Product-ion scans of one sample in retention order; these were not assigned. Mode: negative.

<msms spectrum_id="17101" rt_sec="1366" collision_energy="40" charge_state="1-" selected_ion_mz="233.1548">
<x>58.2879 58.2909 58.4932 71.3179 74.5749 84.2500 113.3328 128.5177 129.6923 233.1551</x>
<RelativeIntensity>1 1 2 1 2 1 2 2 2 100</RelativeIntensity>
</msms>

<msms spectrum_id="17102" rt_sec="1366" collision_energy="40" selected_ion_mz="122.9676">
<x>57.5430 78.9589 120.2124</x>
<RelativeIntensity>57 100 61</RelativeIntensity>
</msms>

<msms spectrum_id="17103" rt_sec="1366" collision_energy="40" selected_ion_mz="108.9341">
<x>53.2828 90.9234</x>
<RelativeIntensity>20 100</RelativeIntensity>
</msms>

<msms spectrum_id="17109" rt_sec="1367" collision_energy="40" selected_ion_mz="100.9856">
<x>56.9956 60.9931</x>
<RelativeIntensity>100 63</RelativeIntensity>
</msms>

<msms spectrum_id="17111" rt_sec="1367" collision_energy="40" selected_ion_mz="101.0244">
<x>56.0737 56.9956</x>
<RelativeIntensity>41 100</RelativeIntensity>
</msms>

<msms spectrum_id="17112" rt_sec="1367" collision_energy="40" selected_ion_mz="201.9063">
<x>99.9258 116.9286</x>
<RelativeIntensity>5 100</RelativeIntensity>
</msms>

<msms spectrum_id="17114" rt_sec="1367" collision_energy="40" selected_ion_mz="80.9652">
<x>77.0264 78.9593 80.9653</x>
<RelativeIntensity>4 6 100</RelativeIntensity>
</msms>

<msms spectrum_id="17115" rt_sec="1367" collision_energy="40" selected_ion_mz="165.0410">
<x>74.9907 91.0225 94.1099 121.0295 136.0527 147.8923 149.0096 150.0330 165.0423</x>
<RelativeIntensity>10 4 3 48 7 9 100 6 19</RelativeIntensity>
</msms>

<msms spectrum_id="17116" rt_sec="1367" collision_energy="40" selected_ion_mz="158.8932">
<x>78.9587 92.9956 113.0612 113.0973 115.0770 141.8903 158.8933</x>
<RelativeIntensity>5 6 3 5 7 7 100</RelativeIntensity>
</msms>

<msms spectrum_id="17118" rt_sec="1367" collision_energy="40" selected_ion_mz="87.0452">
<x>50.7932 52.5659 64.3399 65.2213 75.2993 78.9590 87.0452</x>
<RelativeIntensity>3 4 4 4 4 7 100</RelativeIntensity>
</msms>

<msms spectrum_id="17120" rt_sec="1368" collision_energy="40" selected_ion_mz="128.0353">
<x>63.1676 74.7195 85.3677 128.0356</x>
<RelativeIntensity>61 50 51 100</RelativeIntensity>
</msms>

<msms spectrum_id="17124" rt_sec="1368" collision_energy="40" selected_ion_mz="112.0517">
<x>50.0794 52.9312 54.9903 57.9078 58.9792 59.9576 66.9899 70.9041 74.1083 75.9755 80.9942 82.9327 97.9758 107.9094 112.0516</x>
<RelativeIntensity>13 11 14 17 13 11 11 13 12 12 12 15 13 13 100</RelativeIntensity>
</msms>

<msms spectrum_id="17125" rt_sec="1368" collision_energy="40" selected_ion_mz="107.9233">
<x>64.3801 89.0780 99.9259</x>
<RelativeIntensity>15 15 100</RelativeIntensity>
</msms>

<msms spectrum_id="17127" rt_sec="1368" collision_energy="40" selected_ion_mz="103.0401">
<x>66.0670 66.6538 83.5176 84.8871 92.2594 93.5122</x>
<RelativeIntensity>90 96 91 94 96 100</RelativeIntensity>
</msms>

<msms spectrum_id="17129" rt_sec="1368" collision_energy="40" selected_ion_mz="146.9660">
<x>61.9883 69.9002 93.0289 93.8931 100.8838</x>
<RelativeIntensity>100 11 10 10 10</RelativeIntensity>
</msms>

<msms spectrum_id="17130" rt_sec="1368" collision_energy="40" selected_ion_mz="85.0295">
<x>72.1137 85.0297</x>
<RelativeIntensity>16 100</RelativeIntensity>
</msms>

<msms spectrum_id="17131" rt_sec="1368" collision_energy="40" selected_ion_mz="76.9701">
<x>59.9671 59.9851 76.9701</x>
<RelativeIntensity>2 1 100</RelativeIntensity>
</msms>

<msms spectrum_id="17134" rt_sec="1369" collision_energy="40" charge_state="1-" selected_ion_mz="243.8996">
<x>61.9883 87.0452 93.0350 138.0200 197.9067 216.1469 243.8996</x>
<RelativeIntensity>100 3 3 7 19 4 33</RelativeIntensity>
</msms>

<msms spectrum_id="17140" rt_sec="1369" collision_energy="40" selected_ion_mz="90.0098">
<x>57.0310 68.5794 75.4256 80.8877 87.6305 90.0098</x>
<RelativeIntensity>1 1 1 1 1 100</RelativeIntensity>
</msms>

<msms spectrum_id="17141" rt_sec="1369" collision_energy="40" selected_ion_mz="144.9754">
<x>60.0595 81.1044 88.7837</x>
<RelativeIntensity>96 94 100</RelativeIntensity>
</msms>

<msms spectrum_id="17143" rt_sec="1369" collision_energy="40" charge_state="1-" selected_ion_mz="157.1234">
<x>74.2682 79.3492 93.2812 117.9290</x>
<RelativeIntensity>68 64 82 100</RelativeIntensity>
</msms>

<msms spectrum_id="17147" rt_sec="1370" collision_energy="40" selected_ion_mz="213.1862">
<x>63.9848 65.9983 84.0667 85.9214 115.9197 197.9920 213.1863</x>
<RelativeIntensity>3 3 3 3 3 100 58</RelativeIntensity>
</msms>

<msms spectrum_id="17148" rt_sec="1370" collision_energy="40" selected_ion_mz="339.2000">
<x>61.9881 116.9282 183.0125 208.0574 339.2007</x>
<RelativeIntensity>20 9 47 8 100</RelativeIntensity>
</msms>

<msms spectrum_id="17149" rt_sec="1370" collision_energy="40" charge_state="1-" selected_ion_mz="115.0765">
<x>77.8286 81.5678 99.9258 107.4867</x>
<RelativeIntensity>6 6 100 7</RelativeIntensity>
</msms>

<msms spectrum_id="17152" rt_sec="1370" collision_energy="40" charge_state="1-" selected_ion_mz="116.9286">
<x>50.7798 53.6835 88.9789 91.3296 100.9259</x>
<RelativeIntensity>4 3 4 3 100</RelativeIntensity>
</msms>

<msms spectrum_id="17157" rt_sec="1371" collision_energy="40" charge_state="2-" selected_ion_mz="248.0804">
<x>54.7313 58.4322 60.3157 61.8822 61.9883 69.8587 77.3494 79.9576 92.3082 114.0584 128.8564 151.4616 151.4752 152.9825 165.3570 176.9949 184.0017 184.5047 248.0804 307.3632</x>
<RelativeIntensity>4 5 5 4 19 4 5 7 4 5 5 4 6 6 6 6 69 13 100 5</RelativeIntensity>
</msms>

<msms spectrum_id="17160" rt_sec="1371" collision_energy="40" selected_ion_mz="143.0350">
<x>62.8787 73.3879 80.3716 105.1710 118.9698 135.4685</x>
<RelativeIntensity>70 76 70 100 80 92</RelativeIntensity>
</msms>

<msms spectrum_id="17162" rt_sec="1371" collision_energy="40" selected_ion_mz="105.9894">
<x>57.4111 59.9964 64.5534 69.1407 78.9592 92.6021</x>
<RelativeIntensity>20 100 18 21 62 22</RelativeIntensity>
</msms>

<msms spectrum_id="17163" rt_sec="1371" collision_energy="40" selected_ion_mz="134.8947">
<x>52.9083 80.0410 90.9238 134.8947</x>
<RelativeIntensity>4 4 6 100</RelativeIntensity>
</msms>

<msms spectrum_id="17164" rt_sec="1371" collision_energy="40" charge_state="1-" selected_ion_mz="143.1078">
<x>83.2932 90.9437 93.9812</x>
<RelativeIntensity>100 84 80</RelativeIntensity>
</msms>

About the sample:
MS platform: Thermo Q Exactive HF-X Orbitrap
Run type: pooled QC
Method: negative ion data-dependent MS/MS
Sample: material: Blood (serum); chromatography: HILIC; SeQuant ZIC- pHILIC (150 x 2.1mm,5um)
Study: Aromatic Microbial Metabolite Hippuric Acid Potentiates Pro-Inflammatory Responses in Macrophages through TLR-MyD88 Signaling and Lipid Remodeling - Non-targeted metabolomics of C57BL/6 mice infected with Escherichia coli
